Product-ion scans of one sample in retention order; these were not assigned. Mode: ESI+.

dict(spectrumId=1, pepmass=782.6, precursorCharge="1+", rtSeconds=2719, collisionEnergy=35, MZ=np.array([502.4, 520.5, 598.6, 599.5, 722.4, 723.5]), height=np.array([13, 9, 9, 5, 100, 20]))

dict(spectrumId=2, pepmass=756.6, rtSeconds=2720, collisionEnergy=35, MZ=np.array([598.8, 599.5]), height=np.array([10, 100]))

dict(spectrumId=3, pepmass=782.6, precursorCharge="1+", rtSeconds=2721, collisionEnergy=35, MZ=np.array([502.4, 520.5, 598.4, 599.3, 721.2, 722.5, 723.5]), height=np.array([16, 8, 13, 4, 6, 100, 23]))

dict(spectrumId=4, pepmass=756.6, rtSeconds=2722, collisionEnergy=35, MZ=np.array([598.9, 599.5]), height=np.array([15, 100]))

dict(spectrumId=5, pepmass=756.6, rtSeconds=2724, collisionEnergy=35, MZ=np.array([599.5]), height=np.array([100]))

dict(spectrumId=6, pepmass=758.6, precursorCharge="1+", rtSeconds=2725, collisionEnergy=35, MZ=np.array([599.5, 600.5, 601.6]), height=np.array([100, 39, 11]))

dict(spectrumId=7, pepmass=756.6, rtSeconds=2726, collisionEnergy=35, MZ=np.array([598.8, 599.5]), height=np.array([14, 100]))

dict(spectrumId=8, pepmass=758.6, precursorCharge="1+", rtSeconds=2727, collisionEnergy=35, MZ=np.array([599.5, 600.5, 601.5, 711.3, 739.4]), height=np.array([100, 38, 8, 11, 6]))

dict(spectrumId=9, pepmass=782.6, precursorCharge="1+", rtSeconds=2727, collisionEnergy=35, MZ=np.array([502.5, 520.5, 598.4, 599.5, 721.4, 722.5, 723.5]), height=np.array([13, 10, 9, 5, 8, 100, 30]))

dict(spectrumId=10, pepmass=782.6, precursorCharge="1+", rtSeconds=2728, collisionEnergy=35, MZ=np.array([502.6, 503.4, 520.4, 521.3, 611.7, 698.8, 723.4, 724.5, 737.7, 765.1]), height=np.array([67, 70, 50, 24, 18, 18, 38, 100, 30, 18]))

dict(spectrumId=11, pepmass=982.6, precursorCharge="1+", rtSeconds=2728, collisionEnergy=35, MZ=np.array([333.4, 335.4, 337.4, 503.6, 521.5, 539.5, 595.6, 613.5]), height=np.array([5, 27, 8, 7, 10, 6, 31, 100]))

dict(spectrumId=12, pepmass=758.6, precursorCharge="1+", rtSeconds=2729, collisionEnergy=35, MZ=np.array([599.5, 600.5, 601.6, 739.6]), height=np.array([100, 45, 8, 5]))

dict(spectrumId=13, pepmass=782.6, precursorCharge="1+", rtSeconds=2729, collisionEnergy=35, MZ=np.array([502.6, 520.2, 557.3, 598.7, 722.3, 723.4]), height=np.array([16, 9, 5, 9, 100, 44]))

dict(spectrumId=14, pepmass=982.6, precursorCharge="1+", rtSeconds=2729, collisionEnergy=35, MZ=np.array([333.4, 335.4, 337.4, 503.6, 521.5, 539.6, 595.5, 613.6]), height=np.array([6, 22, 7, 5, 10, 4, 31, 100]))

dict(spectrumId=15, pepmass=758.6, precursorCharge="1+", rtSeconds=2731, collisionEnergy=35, MZ=np.array([502.6, 599.5, 600.5, 601.5, 739.6]), height=np.array([5, 100, 40, 10, 4]))

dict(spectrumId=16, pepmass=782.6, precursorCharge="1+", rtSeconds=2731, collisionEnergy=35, MZ=np.array([502.4, 520.5, 598.5, 599.7, 722.4, 723.4]), height=np.array([7, 5, 13, 8, 100, 26]))

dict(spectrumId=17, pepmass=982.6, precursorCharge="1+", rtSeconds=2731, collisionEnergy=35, MZ=np.array([335.4, 337.4, 503.6, 521.6, 539.5, 595.6, 613.5]), height=np.array([26, 8, 6, 9, 4, 28, 100]))

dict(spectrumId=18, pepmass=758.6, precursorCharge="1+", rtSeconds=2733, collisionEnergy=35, MZ=np.array([599.5, 600.5, 601.5]), height=np.array([100, 45, 8]))

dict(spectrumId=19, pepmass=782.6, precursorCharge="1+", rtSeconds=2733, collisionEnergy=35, MZ=np.array([502.4, 520.6, 598.4, 599.6, 721.9, 722.5, 723.4]), height=np.array([16, 16, 13, 12, 31, 100, 37]))

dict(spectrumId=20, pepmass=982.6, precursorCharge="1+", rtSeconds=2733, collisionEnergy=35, MZ=np.array([333.4, 335.3, 337.4, 503.7, 521.5, 539.5, 595.5, 613.5]), height=np.array([5, 24, 8, 7, 10, 4, 32, 100]))

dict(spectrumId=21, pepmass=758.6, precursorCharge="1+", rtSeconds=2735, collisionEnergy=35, MZ=np.array([599.5, 600.5, 601.6, 711.3]), height=np.array([100, 47, 11, 5]))

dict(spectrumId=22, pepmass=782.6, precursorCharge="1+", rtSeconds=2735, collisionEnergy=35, MZ=np.array([502.5, 520.5, 597.7, 598.6, 599.6, 721.7, 722.4, 723.4]), height=np.array([15, 15, 4, 19, 7, 13, 100, 22]))

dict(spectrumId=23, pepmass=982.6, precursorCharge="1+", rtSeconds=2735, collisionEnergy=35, MZ=np.array([333.3, 335.3, 337.4, 503.6, 521.5, 539.6, 595.5, 613.5]), height=np.array([5, 30, 7, 6, 9, 6, 30, 100]))

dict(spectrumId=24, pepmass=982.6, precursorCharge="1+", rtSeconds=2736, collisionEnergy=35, MZ=np.array([333.3, 335.3, 337.3, 521.5, 595.5, 613.5, 614.6]), height=np.array([5, 24, 7, 11, 27, 100, 9]))

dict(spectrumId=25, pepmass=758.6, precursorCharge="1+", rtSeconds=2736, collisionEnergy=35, MZ=np.array([599.5, 600.5, 601.6, 739.5, 740.5]), height=np.array([100, 41, 8, 6, 5]))

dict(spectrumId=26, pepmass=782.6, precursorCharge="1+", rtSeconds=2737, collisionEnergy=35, MZ=np.array([502.6, 520.4, 598.6, 599.6, 722.3, 723.4]), height=np.array([10, 14, 10, 6, 100, 27]))

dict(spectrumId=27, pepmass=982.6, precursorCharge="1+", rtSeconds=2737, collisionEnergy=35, MZ=np.array([333.4, 335.3, 337.4, 503.6, 521.6, 539.4, 595.5, 613.5]), height=np.array([4, 28, 6, 6, 12, 6, 32, 100]))

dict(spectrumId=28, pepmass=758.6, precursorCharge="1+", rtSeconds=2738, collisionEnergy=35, MZ=np.array([599.5, 600.5, 601.6, 739.5]), height=np.array([100, 40, 8, 9]))

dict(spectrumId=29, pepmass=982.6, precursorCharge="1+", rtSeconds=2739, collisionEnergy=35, MZ=np.array([333.4, 335.3, 337.4, 503.6, 521.6, 539.6, 595.5, 613.5]), height=np.array([5, 28, 7, 7, 11, 5, 31, 100]))

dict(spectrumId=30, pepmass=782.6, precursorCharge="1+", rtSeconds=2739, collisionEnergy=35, MZ=np.array([502.5, 520.5, 598.4, 599.4, 721.6, 722.5, 723.6]), height=np.array([12, 6, 15, 6, 9, 100, 29]))

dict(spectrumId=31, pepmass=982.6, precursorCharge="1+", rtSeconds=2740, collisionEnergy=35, MZ=np.array([333.4, 335.3, 337.4, 503.5, 521.6, 539.7, 595.5, 613.6]), height=np.array([5, 24, 7, 5, 10, 5, 27, 100]))

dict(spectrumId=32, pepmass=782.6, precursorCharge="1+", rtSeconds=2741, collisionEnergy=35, MZ=np.array([502.6, 520.5, 598.6, 721.5, 722.5, 723.4]), height=np.array([18, 13, 18, 14, 100, 27]))

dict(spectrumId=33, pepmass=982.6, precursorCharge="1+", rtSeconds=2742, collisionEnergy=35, MZ=np.array([333.4, 335.4, 337.4, 503.6, 521.6, 595.6, 613.5]), height=np.array([4, 27, 7, 6, 9, 31, 100]))

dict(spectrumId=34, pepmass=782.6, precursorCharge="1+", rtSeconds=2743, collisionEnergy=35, MZ=np.array([502.4, 520.4, 598.7, 722.3, 723.4]), height=np.array([12, 12, 17, 100, 24]))

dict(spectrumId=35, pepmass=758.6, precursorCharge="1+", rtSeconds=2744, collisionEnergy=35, MZ=np.array([599.5, 600.5, 601.5, 711.2, 721.5, 739.4, 740.5]), height=np.array([100, 46, 9, 5, 6, 5, 5]))

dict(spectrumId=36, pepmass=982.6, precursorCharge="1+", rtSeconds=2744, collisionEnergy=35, MZ=np.array([333.4, 335.3, 337.4, 503.5, 521.6, 539.6, 595.5, 613.6]), height=np.array([5, 25, 8, 5, 10, 5, 28, 100]))

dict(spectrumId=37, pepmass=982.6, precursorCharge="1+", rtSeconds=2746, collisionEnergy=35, MZ=np.array([333.3, 335.3, 337.4, 503.5, 521.5, 539.5, 595.5, 613.6]), height=np.array([4, 26, 7, 4, 10, 5, 29, 100]))

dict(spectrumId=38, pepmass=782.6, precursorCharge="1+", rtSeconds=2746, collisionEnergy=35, MZ=np.array([502.5, 520.4, 598.6, 599.5, 722.4, 723.5, 764.6]), height=np.array([18, 19, 11, 4, 100, 31, 5]))

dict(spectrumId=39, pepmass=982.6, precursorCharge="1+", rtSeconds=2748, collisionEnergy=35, MZ=np.array([335.4, 337.4, 503.4, 521.6, 539.6, 595.6, 613.5]), height=np.array([26, 8, 6, 11, 5, 27, 100]))

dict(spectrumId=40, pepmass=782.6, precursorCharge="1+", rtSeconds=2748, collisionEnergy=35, MZ=np.array([502.6, 520.3, 598.5, 599.5, 721.8, 722.5, 723.5]), height=np.array([13, 11, 14, 5, 27, 100, 29]))

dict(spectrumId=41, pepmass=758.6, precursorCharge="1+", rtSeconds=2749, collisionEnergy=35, MZ=np.array([599.5, 600.5, 601.6, 711.3, 721.4, 739.6, 740.6]), height=np.array([100, 44, 11, 6, 5, 6, 4]))

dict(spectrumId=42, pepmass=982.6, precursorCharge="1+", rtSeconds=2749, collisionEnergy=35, MZ=np.array([333.4, 335.3, 337.4, 503.6, 521.5, 539.5, 595.5, 613.5]), height=np.array([6, 24, 8, 6, 11, 5, 29, 100]))

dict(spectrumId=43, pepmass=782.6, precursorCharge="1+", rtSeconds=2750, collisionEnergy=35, MZ=np.array([502.5, 520.4, 597.8, 598.6, 599.5, 721.6, 722.5, 723.6]), height=np.array([19, 10, 4, 8, 7, 15, 100, 34]))

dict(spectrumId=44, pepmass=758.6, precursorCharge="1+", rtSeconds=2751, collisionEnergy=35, MZ=np.array([599.4, 600.5, 601.6, 712.0, 721.5, 739.4, 740.5]), height=np.array([100, 53, 9, 4, 5, 8, 4]))

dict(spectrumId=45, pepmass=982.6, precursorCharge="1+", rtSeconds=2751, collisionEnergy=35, MZ=np.array([335.3, 337.3, 503.4, 521.5, 539.6, 595.5, 613.6]), height=np.array([26, 8, 6, 9, 6, 35, 100]))

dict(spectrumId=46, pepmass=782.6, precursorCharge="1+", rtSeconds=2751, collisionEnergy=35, MZ=np.array([502.5, 520.5, 598.3, 599.4, 722.4, 723.5]), height=np.array([10, 8, 16, 6, 100, 29]))

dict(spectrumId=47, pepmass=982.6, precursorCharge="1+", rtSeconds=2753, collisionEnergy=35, MZ=np.array([335.3, 337.4, 503.6, 521.5, 539.6, 595.6, 613.5]), height=np.array([24, 7, 6, 8, 4, 30, 100]))

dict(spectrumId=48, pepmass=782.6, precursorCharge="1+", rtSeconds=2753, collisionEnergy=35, MZ=np.array([502.5, 520.5, 598.6, 599.5, 721.9, 722.5, 723.5]), height=np.array([12, 6, 12, 8, 18, 100, 44]))

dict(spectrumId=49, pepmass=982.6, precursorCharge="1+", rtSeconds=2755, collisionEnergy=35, MZ=np.array([335.3, 337.4, 503.6, 521.6, 539.6, 595.5, 613.5]), height=np.array([26, 8, 6, 11, 5, 30, 100]))

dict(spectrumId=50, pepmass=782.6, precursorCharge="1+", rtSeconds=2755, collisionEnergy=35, MZ=np.array([502.5, 520.4, 598.7, 599.7, 721.8, 722.4, 723.5]), height=np.array([11, 7, 15, 10, 16, 100, 46]))

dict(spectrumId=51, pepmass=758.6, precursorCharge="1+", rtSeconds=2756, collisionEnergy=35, MZ=np.array([443.4, 461.5, 599.5, 600.5, 601.6, 711.4, 739.4, 740.3]), height=np.array([4, 4, 100, 38, 8, 6, 10, 7]))

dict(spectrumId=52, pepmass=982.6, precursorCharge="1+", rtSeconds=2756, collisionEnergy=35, MZ=np.array([333.3, 335.3, 337.4, 503.5, 521.5, 539.6, 595.6, 613.6]), height=np.array([4, 23, 7, 5, 7, 5, 27, 100]))

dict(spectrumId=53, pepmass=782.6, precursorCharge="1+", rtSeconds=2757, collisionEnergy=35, MZ=np.array([502.4, 520.3, 557.6, 598.6, 599.6, 722.4, 723.5]), height=np.array([28, 7, 4, 13, 5, 100, 27]))

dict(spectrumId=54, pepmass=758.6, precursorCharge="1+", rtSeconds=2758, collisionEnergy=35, MZ=np.array([599.5, 600.5, 601.6, 739.6, 740.6]), height=np.array([100, 38, 10, 11, 5]))

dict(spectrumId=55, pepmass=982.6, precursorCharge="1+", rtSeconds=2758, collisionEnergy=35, MZ=np.array([333.4, 335.3, 337.4, 503.6, 521.6, 539.6, 595.6, 613.6]), height=np.array([5, 29, 8, 5, 11, 6, 34, 100]))

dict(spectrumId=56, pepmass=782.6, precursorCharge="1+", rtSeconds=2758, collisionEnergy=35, MZ=np.array([502.5, 520.5, 598.6, 599.5, 721.5, 722.5, 723.4]), height=np.array([12, 8, 12, 6, 14, 100, 30]))

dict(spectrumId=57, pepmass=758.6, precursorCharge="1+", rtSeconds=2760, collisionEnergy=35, MZ=np.array([461.4, 599.5, 600.5, 601.5, 711.2, 721.5, 739.5, 740.5]), height=np.array([5, 100, 41, 11, 7, 5, 10, 4]))

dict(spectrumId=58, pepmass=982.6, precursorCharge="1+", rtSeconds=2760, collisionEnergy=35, MZ=np.array([333.3, 335.4, 337.3, 503.5, 521.5, 539.6, 595.5, 613.5]), height=np.array([4, 27, 8, 5, 9, 5, 33, 100]))

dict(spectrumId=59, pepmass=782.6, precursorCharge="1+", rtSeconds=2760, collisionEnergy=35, MZ=np.array([502.4, 520.6, 598.5, 722.4, 723.5]), height=np.array([17, 8, 10, 100, 35]))

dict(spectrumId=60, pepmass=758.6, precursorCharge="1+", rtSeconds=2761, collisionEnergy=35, MZ=np.array([598.9, 599.6, 600.5, 601.6, 721.6, 739.7]), height=np.array([7, 100, 42, 12, 6, 7]))

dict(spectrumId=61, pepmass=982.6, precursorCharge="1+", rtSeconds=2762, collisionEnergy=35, MZ=np.array([333.4, 335.3, 337.4, 503.5, 521.4, 539.5, 595.5, 613.6]), height=np.array([5, 25, 7, 6, 9, 4, 27, 100]))

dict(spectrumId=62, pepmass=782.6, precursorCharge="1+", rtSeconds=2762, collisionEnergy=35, MZ=np.array([502.5, 520.5, 597.8, 598.5, 599.5, 722.0, 722.6, 723.5, 735.2, 763.9]), height=np.array([20, 13, 4, 13, 17, 33, 100, 34, 5, 7]))

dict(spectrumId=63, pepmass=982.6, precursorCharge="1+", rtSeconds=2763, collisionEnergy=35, MZ=np.array([333.3, 335.3, 337.4, 503.5, 521.5, 539.5, 595.5, 613.5]), height=np.array([5, 29, 8, 5, 11, 4, 30, 100]))

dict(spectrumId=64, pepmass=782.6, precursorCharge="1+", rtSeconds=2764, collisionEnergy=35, MZ=np.array([502.5, 520.5, 598.7, 599.6, 721.5, 722.4, 723.4]), height=np.array([12, 8, 14, 7, 6, 100, 22]))

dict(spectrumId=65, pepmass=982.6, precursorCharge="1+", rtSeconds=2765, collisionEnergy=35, MZ=np.array([333.4, 335.4, 337.3, 503.6, 521.5, 539.5, 595.5, 613.5]), height=np.array([5, 24, 8, 6, 9, 4, 29, 100]))

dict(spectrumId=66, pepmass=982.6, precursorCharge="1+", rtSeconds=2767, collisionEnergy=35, MZ=np.array([333.4, 335.3, 337.3, 503.6, 521.5, 539.5, 595.5, 613.6]), height=np.array([5, 27, 7, 5, 12, 5, 33, 100]))

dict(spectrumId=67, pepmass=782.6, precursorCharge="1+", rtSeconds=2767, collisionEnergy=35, MZ=np.array([502.4, 520.3, 576.8, 598.6, 599.5, 722.4, 723.4]), height=np.array([9, 5, 5, 8, 6, 100, 24]))

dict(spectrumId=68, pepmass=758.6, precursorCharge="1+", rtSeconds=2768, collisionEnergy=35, MZ=np.array([599.5, 600.5, 601.6, 721.5, 739.4, 740.6]), height=np.array([100, 40, 9, 5, 12, 6]))

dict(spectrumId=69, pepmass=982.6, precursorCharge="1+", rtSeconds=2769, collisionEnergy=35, MZ=np.array([333.3, 335.3, 337.5, 503.5, 521.7, 539.6, 595.5, 613.5]), height=np.array([5, 28, 8, 6, 10, 5, 28, 100]))

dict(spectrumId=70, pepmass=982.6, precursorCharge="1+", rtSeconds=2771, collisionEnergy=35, MZ=np.array([333.4, 335.3, 337.4, 503.6, 521.5, 539.5, 595.6, 613.5]), height=np.array([4, 27, 7, 4, 10, 5, 27, 100]))

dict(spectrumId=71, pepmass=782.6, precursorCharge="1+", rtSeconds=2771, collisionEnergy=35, MZ=np.array([502.4, 520.4, 598.4, 599.6, 721.6, 722.3, 723.5]), height=np.array([12, 8, 15, 8, 15, 100, 24]))

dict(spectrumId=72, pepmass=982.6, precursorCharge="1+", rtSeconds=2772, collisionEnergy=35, MZ=np.array([335.3, 337.4, 503.6, 521.6, 539.5, 595.5, 613.6]), height=np.array([24, 8, 6, 11, 6, 29, 100]))

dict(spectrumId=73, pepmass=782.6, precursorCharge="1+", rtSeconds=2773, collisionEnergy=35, MZ=np.array([502.4, 520.5, 597.7, 598.6, 599.5, 721.6, 722.4, 723.5]), height=np.array([17, 6, 4, 9, 8, 6, 100, 36]))

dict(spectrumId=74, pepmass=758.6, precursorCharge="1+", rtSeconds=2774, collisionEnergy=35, MZ=np.array([599.5, 600.5, 601.5, 739.4]), height=np.array([100, 40, 8, 4]))

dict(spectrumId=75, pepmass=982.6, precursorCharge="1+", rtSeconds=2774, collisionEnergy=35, MZ=np.array([333.4, 335.3, 337.4, 503.5, 521.5, 539.5, 595.5, 613.5]), height=np.array([5, 27, 8, 6, 9, 5, 30, 100]))

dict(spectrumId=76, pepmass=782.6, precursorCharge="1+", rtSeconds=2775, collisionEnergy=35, MZ=np.array([502.4, 520.4, 598.5, 721.4, 722.4, 723.5, 763.9]), height=np.array([19, 11, 14, 12, 100, 36, 5]))

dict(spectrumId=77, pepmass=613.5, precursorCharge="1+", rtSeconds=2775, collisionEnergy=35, MZ=np.array([335.4, 337.4, 489.5, 503.4, 521.5, 539.6, 557.5, 577.6, 595.0, 595.7]), height=np.array([10, 11, 8, 23, 51, 29, 9, 11, 13, 100]))

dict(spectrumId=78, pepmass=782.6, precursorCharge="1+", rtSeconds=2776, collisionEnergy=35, MZ=np.array([502.4, 598.5, 599.6, 722.4, 723.5]), height=np.array([9, 10, 5, 100, 26]))

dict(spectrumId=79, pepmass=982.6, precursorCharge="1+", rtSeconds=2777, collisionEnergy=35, MZ=np.array([333.4, 335.3, 337.3, 503.6, 521.6, 595.5, 613.6]), height=np.array([4, 25, 7, 5, 10, 29, 100]))

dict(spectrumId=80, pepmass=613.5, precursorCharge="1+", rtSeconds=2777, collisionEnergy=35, MZ=np.array([335.4, 337.4, 489.4, 503.5, 521.5, 539.6, 543.7, 557.5, 577.5, 595.6]), height=np.array([9, 7, 8, 20, 41, 24, 8, 7, 8, 100]))

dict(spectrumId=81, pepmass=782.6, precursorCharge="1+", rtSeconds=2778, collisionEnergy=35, MZ=np.array([502.5, 520.5, 598.6, 599.6, 721.7, 722.5, 723.4]), height=np.array([16, 6, 12, 7, 21, 100, 36]))

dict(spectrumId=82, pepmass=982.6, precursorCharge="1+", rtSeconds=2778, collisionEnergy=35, MZ=np.array([335.4, 337.4, 503.5, 521.5, 539.6, 595.6, 613.6]), height=np.array([21, 9, 4, 10, 5, 30, 100]))

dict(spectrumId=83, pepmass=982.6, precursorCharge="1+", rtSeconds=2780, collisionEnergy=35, MZ=np.array([333.4, 335.3, 337.5, 503.5, 521.6, 595.5, 613.6]), height=np.array([4, 22, 7, 7, 9, 27, 100]))

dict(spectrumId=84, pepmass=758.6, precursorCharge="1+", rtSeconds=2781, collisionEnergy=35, MZ=np.array([479.6, 599.6, 600.5, 601.5, 712.7, 739.5]), height=np.array([4, 100, 41, 8, 4, 6]))

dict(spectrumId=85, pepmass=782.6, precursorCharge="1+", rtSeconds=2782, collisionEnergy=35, MZ=np.array([502.5, 520.5, 598.5, 599.5, 721.4, 722.4, 723.5, 736.1]), height=np.array([16, 9, 17, 5, 10, 100, 23, 5]))

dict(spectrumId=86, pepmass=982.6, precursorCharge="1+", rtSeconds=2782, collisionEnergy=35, MZ=np.array([333.3, 335.4, 337.3, 503.6, 521.5, 539.5, 595.5, 613.5]), height=np.array([4, 22, 7, 6, 9, 6, 29, 100]))

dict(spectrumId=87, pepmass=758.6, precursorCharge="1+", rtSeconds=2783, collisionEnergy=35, MZ=np.array([599.5, 600.5, 601.4, 711.2]), height=np.array([100, 41, 10, 5]))

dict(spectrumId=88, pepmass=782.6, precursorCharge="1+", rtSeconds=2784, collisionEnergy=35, MZ=np.array([502.4, 520.5, 598.5, 599.7, 721.3, 722.4, 723.6]), height=np.array([14, 8, 7, 7, 5, 100, 21]))

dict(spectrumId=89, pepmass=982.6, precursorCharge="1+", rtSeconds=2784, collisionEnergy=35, MZ=np.array([335.3, 337.5, 503.7, 521.5, 539.6, 595.5, 613.5]), height=np.array([25, 7, 5, 9, 5, 29, 100]))

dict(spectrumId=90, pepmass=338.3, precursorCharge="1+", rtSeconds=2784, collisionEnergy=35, MZ=np.array([149.1, 170.2, 198.2, 212.3, 240.4, 254.3, 268.2, 282.4, 303.4, 321.4]), height=np.array([7, 5, 5, 6, 6, 7, 5, 6, 69, 100]))

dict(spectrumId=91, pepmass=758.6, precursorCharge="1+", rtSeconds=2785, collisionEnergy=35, MZ=np.array([599.5, 600.5, 601.5, 711.3, 739.6]), height=np.array([100, 49, 8, 5, 5]))

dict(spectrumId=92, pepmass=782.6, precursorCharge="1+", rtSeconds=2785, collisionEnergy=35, MZ=np.array([502.4, 520.3, 597.8, 598.5, 599.4, 721.7, 722.5, 723.6]), height=np.array([12, 8, 6, 11, 7, 21, 100, 34]))

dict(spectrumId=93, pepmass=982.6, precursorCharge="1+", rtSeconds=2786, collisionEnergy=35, MZ=np.array([335.3, 337.4, 503.5, 521.5, 539.5, 595.5, 613.5]), height=np.array([25, 7, 6, 9, 5, 28, 100]))

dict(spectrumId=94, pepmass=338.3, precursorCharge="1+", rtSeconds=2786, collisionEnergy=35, MZ=np.array([135.1, 149.1, 163.2, 212.3, 226.3, 240.4, 254.2, 268.3, 303.4, 321.3]), height=np.array([5, 5, 5, 4, 6, 6, 6, 6, 75, 100]))

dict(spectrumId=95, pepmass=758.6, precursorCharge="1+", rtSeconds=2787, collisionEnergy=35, MZ=np.array([599.5, 600.5, 601.6]), height=np.array([100, 41, 10]))

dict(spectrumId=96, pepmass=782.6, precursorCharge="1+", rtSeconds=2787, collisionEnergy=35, MZ=np.array([502.5, 520.4, 597.6, 598.6, 599.6, 721.5, 722.4, 723.4]), height=np.array([12, 11, 8, 20, 7, 10, 100, 31]))

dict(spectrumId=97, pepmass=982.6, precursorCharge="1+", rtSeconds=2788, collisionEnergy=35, MZ=np.array([333.4, 335.4, 337.4, 503.6, 521.5, 539.5, 543.6, 595.6, 613.5]), height=np.array([5, 23, 9, 5, 10, 5, 4, 31, 100]))

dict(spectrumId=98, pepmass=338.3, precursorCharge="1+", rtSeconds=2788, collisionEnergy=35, MZ=np.array([135.2, 149.2, 212.3, 226.3, 240.3, 254.3, 268.3, 282.4, 303.4, 321.3]), height=np.array([5, 6, 5, 6, 7, 8, 6, 6, 68, 100]))

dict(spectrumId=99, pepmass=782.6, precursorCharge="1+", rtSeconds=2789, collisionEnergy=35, MZ=np.array([502.4, 520.5, 598.6, 599.5, 721.7, 722.5, 723.3]), height=np.array([15, 10, 11, 4, 24, 100, 34]))

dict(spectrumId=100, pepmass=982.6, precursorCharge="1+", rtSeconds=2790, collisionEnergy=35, MZ=np.array([335.4, 337.4, 503.5, 521.6, 595.6, 613.5]), height=np.array([23, 6, 6, 10, 26, 100]))

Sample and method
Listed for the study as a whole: Medicago truncatula, blank sample
Instrument: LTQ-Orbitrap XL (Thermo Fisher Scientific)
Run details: cultivar: Jemalong A17; tissue: shoot; organism: Medicago truncatula; treatment: Unlabeled
Title: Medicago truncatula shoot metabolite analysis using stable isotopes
